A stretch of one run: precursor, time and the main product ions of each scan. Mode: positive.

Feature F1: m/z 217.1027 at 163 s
217.1023 [1000]
132.9606 [109]
191.9968 [100]
201.1622 [97]
116.9836 [89]
174.9503 [77]
129.0690 [74]
132.0003 [71]
133.9665 [63]
137.1318 [63]
175.9538 [60]
185.1546 [60]
191.0396 [60]
198.9905 [49]
195.0302 [46]
197.0033 [37]

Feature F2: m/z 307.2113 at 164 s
307.2086 [1000]
153.0027 [346]
171.0166 [259]
121.0101 [211]
195.0414 [147]
223.1149 [147]
246.1148 [142]
224.1201 [139]
139.0257 [114]
138.0085 [112]
155.0191 [112]
137.0148 [104]
186.8713 [104]
290.1069 [102]
208.0586 [99]
303.0834 [87]
192.0847 [85]
149.0992 [82]
134.0322 [80]
238.0581 [80]
274.0897 [77]
122.0115 [75]
305.1753 [75]
113.0592 [72]
213.1822 [70]
121.0835 [67]
265.0176 [67]
266.9997 [65]

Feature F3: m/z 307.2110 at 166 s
307.2137 [1000]
289.2057 [358]
121.0162 [205]
223.1186 [167]
137.0082 [164]
127.0379 [150]
173.0247 [138]
153.0077 [109]
155.9838 [106]
152.1110 [103]
226.9655 [100]
304.2675 [100]
202.1119 [94]
152.9844 [88]
190.9635 [88]
224.0713 [88]
169.1185 [85]
305.2522 [82]
303.0215 [76]
200.1665 [73]
123.0059 [70]
166.9392 [70]
171.0122 [70]
184.0007 [70]
225.0371 [70]
269.1082 [70]
283.0803 [70]
239.1130 [67]

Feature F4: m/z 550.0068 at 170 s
526.9982 [1000]
527.4832 [352]
527.5061 [292]
133.9695 [257]
518.2579 [252]
115.9596 [248]
279.0015 [193]
189.0643 [168]
245.9424 [163]
213.0271 [158]
217.0852 [153]
337.2082 [153]
517.9807 [153]
464.9896 [149]
229.0594 [144]
392.8805 [139]
400.1782 [139]
500.1624 [139]
219.1176 [134]
227.2645 [134]
313.8564 [129]
525.9921 [129]
528.9849 [129]
545.9265 [129]
229.1171 [124]
251.9499 [124]
133.0647 [119]
197.0749 [114]

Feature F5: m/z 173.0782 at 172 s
173.0777 [1000]
149.9412 [257]
131.9287 [205]
150.0179 [185]
96.0908 [125]
150.9408 [77]
155.1409 [70]
167.0864 [55]
138.1317 [53]
141.1276 [53]
167.9491 [53]
132.0963 [51]
159.0296 [50]
171.0891 [50]
155.9712 [46]
106.9623 [44]
141.9532 [44]
150.9674 [44]
130.0815 [40]
113.9642 [39]
129.0022 [39]
149.0182 [37]
130.9293 [29]
166.9991 [29]
132.9615 [24]

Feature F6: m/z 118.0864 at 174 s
118.0866 [1000]
117.0698 [380]
117.9664 [104]
118.0393 [54]
116.9721 [48]

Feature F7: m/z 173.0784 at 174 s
173.0778 [1000]
157.0923 [177]
149.9354 [146]
149.9149 [126]
109.1012 [116]
132.9561 [95]
132.9335 [82]
155.9737 [75]
97.0648 [71]
98.0569 [71]
129.9958 [68]
154.0856 [68]
167.9454 [68]
131.0501 [61]
131.9280 [44]
107.9515 [41]

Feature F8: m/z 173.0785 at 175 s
173.0797 [1000]
149.9403 [184]
131.9297 [112]
123.1181 [62]
81.0711 [58]
150.9465 [46]
114.0522 [45]
150.0158 [45]
169.1255 [40]
144.0561 [38]
132.0049 [34]
129.0720 [33]
137.9645 [27]

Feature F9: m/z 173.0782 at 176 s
173.0769 [1000]
131.9301 [353]
149.9434 [205]
151.9308 [163]
150.9416 [134]
132.9622 [104]
155.9712 [101]
130.0045 [89]
123.1142 [83]
90.9011 [77]
155.1431 [77]
157.0818 [71]
133.9251 [62]

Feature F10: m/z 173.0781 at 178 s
173.0791 [1000]
131.9270 [479]
149.9368 [258]
161.0842 [174]
136.9620 [146]
115.0474 [141]
144.1117 [141]
151.9375 [127]
150.0180 [122]
164.0633 [122]
151.9169 [113]
112.1402 [108]
90.9044 [103]
132.0004 [66]

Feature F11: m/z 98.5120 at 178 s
87.0030 [1000]
96.0092 [529]
95.0297 [217]
79.0174 [204]

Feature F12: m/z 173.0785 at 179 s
173.0748 [1000]
149.9383 [549]
150.9695 [158]
127.0542 [147]
131.9289 [147]
134.0117 [143]
150.0139 [135]
111.9856 [124]
137.0330 [105]
168.9844 [98]
155.9769 [94]
150.9483 [90]
129.0719 [75]
167.9461 [64]
149.0198 [53]

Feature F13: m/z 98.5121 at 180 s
96.0082 [1000]
87.0040 [800]
78.0009 [400]
86.0077 [305]
86.9699 [189]

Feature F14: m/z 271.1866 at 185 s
271.1879 [1000]
252.2035 [90]
131.0899 [86]
153.0980 [86]
264.9563 [81]
195.1466 [78]
243.8366 [76]
221.1119 [73]
134.9641 [71]
233.1952 [68]
264.9895 [66]
249.0237 [59]
120.0867 [51]
127.1121 [51]
215.0593 [51]
229.2009 [49]
179.1492 [46]
252.1414 [46]
152.9427 [44]
247.0418 [42]
251.1972 [32]

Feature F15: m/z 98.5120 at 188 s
87.0049 [1000]
96.0078 [913]
86.0081 [365]
80.9693 [296]
77.0023 [261]
95.0113 [183]

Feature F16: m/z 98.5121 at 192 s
87.0047 [1000]
96.0082 [361]
86.0080 [246]
87.0254 [119]
77.9944 [115]

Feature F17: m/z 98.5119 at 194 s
96.0097 [1000]
87.0042 [758]
86.0029 [249]
77.0015 [200]
77.9979 [151]

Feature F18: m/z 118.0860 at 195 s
118.0851 [1000]
117.0677 [135]
117.0190 [116]
117.1006 [102]
117.9540 [84]

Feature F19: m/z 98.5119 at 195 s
87.0041 [1000]
77.9997 [549]
86.0099 [352]
96.0093 [327]
97.0092 [204]
95.0104 [173]

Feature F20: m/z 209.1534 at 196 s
209.1553 [1000]
194.1337 [195]
147.1134 [145]
119.0792 [127]
167.0150 [122]
98.9348 [118]
185.9313 [118]
197.0774 [118]
202.9624 [118]
83.0484 [113]
168.9150 [113]
126.9815 [104]
83.0232 [100]
137.0948 [95]
162.0113 [91]
97.9906 [86]
143.9982 [86]
139.0788 [81]
166.0999 [77]
193.0688 [72]
107.9867 [63]
193.1256 [63]

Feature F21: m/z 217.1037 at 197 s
217.1027 [1000]
169.1033 [101]
153.0716 [93]
201.0271 [90]
128.9606 [88]
154.9826 [77]
99.1159 [69]
194.0235 [69]
190.1570 [66]
198.0734 [66]
153.9393 [64]
176.9592 [64]
178.0797 [64]
191.0296 [58]
97.9922 [56]
192.9888 [56]
210.9786 [56]
140.0019 [53]
174.9747 [53]
132.9600 [50]
191.0805 [45]
195.9236 [42]
176.0507 [40]
152.9532 [37]

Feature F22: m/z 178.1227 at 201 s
178.1204 [1000]
116.9869 [150]
150.1076 [116]
160.0055 [116]
91.0536 [99]
119.0501 [58]
162.0965 [58]
131.0814 [44]

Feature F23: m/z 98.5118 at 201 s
96.0084 [1000]
87.0040 [601]
77.9994 [393]
87.1169 [202]

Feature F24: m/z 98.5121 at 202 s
87.0047 [1000]
96.0098 [544]
78.0005 [68]
87.0324 [63]
88.0216 [63]
91.9345 [59]
97.0082 [50]
86.0036 [48]
87.1044 [42]

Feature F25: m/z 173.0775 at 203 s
173.0781 [1000]
131.9301 [285]
150.0135 [110]
149.9409 [78]
155.9759 [72]
167.9539 [66]
111.0393 [62]
113.9610 [54]
142.0712 [54]
157.1529 [50]
150.9381 [48]
133.1340 [42]
131.9117 [36]
153.9359 [34]
130.9301 [24]

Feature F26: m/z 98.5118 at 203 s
96.0098 [1000]
87.0041 [892]
86.0069 [184]
97.0099 [90]

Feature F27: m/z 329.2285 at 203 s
153.8933 [1000]
287.1126 [881]
304.7514 [810]
174.9716 [786]
301.0431 [762]
204.0038 [738]
294.2670 [738]
300.2570 [714]
254.9431 [643]
230.8873 [619]
324.8730 [571]
139.0271 [548]
165.0970 [548]
291.1151 [548]
327.1673 [548]
196.9639 [524]
292.0952 [524]
311.2912 [524]
240.1053 [500]
158.9763 [476]
305.1354 [476]
209.0751 [452]
292.9258 [429]
289.0984 [381]
176.9869 [262]

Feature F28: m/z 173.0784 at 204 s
173.0767 [1000]
149.9398 [236]
131.9255 [133]
149.9156 [61]
150.9697 [53]
155.1112 [51]
90.9010 [48]
139.0057 [48]
167.9773 [46]
125.1311 [44]
97.9928 [34]
133.8308 [25]

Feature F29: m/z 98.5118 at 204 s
87.0044 [1000]
96.0100 [481]
88.0225 [212]
82.9967 [180]
78.0007 [127]
79.0192 [116]

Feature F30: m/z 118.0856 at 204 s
118.0854 [1000]
76.9301 [116]

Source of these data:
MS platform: maXis
Sample: run type: blank
Title: CalTech murine model autism study
